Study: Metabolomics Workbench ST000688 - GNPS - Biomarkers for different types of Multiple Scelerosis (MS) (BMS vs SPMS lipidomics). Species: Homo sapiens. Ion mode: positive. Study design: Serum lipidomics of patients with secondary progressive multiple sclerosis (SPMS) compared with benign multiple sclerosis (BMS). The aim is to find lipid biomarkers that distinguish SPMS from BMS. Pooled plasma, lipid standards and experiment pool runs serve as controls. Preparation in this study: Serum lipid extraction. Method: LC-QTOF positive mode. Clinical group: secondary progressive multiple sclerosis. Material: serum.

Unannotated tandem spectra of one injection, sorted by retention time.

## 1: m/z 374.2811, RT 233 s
strong (>30%): 374.2843
medium (5-30%): 289.2906
weak (<5%): 256.9637

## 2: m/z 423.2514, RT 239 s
strong (>30%): 405.3694 423.2485
medium (5-30%): 253.1219 305.0914 363.2801 365.1065 391.3255
weak (<5%): 107.0850 237.1819 265.2507 267.2380 363.3261 391.3531 406.1452

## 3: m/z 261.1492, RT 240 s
strong (>30%): 98.9748 140.0012
medium (5-30%): 56.9654 99.9791 116.9846 131.0853 141.0053 159.0308 159.9976 160.0349 160.0463 200.0567 201.0622 201.0981

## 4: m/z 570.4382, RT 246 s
strong (>30%): 177.0900 570.4379
medium (5-30%): 371.2067
weak (<5%): 133.0632 133.0841 413.2717 471.2946 489.4636 517.4580 535.4714

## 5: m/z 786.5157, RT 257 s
strong (>30%): 786.5176
medium (5-30%): 59.0624 184.0730
weak (<5%): 193.1218 219.1736 350.1744 617.3084 645.4800 701.4017 703.4225 726.3094

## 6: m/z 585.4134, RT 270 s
strong (>30%): 585.4140
medium (5-30%): 177.0895 178.0930
weak (<5%): 133.0641 287.2534 299.1385 371.2065 372.2090 413.2900 505.3607 525.4830 525.7612 567.4250 568.4444

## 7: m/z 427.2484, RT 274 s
strong (>30%): 427.2508
medium (5-30%): 164.9833 179.0007 180.9812 194.9948 247.0634
weak (<5%): 185.1181 210.9874 219.0335 261.0775 263.0588 265.0762 329.1417 344.9860

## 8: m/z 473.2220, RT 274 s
strong (>30%): 417.1603 473.2232
medium (5-30%): 147.0200 361.0959
weak (<5%): 147.1161 165.0295 229.0024 305.0331

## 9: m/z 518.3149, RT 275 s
strong (>30%): 360.3226 518.3120
medium (5-30%): 159.0668 180.9769 361.1930 417.2498 458.2967 459.2678
weak (<5%): 381.3008 473.3151

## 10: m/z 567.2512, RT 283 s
strong (>30%): 511.1911 567.2538
medium (5-30%): 223.0515 224.0536 225.0560 280.1171 455.1294 510.1879
weak (<5%): 272.2083 273.2122 336.1794 337.1838 398.0618 454.1249

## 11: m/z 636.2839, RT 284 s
strong (>30%): 223.0505 224.0540 435.1615 454.1270 455.1323 511.1923 621.3058 623.3182
medium (5-30%): 215.1456 398.0635 434.1635 453.1239 510.1926 565.2464

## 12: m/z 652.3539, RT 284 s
strong (>30%): 621.3095 652.3539
medium (5-30%): 509.1883 543.4719 565.2400 635.5333
weak (<5%): 223.0484 271.2024
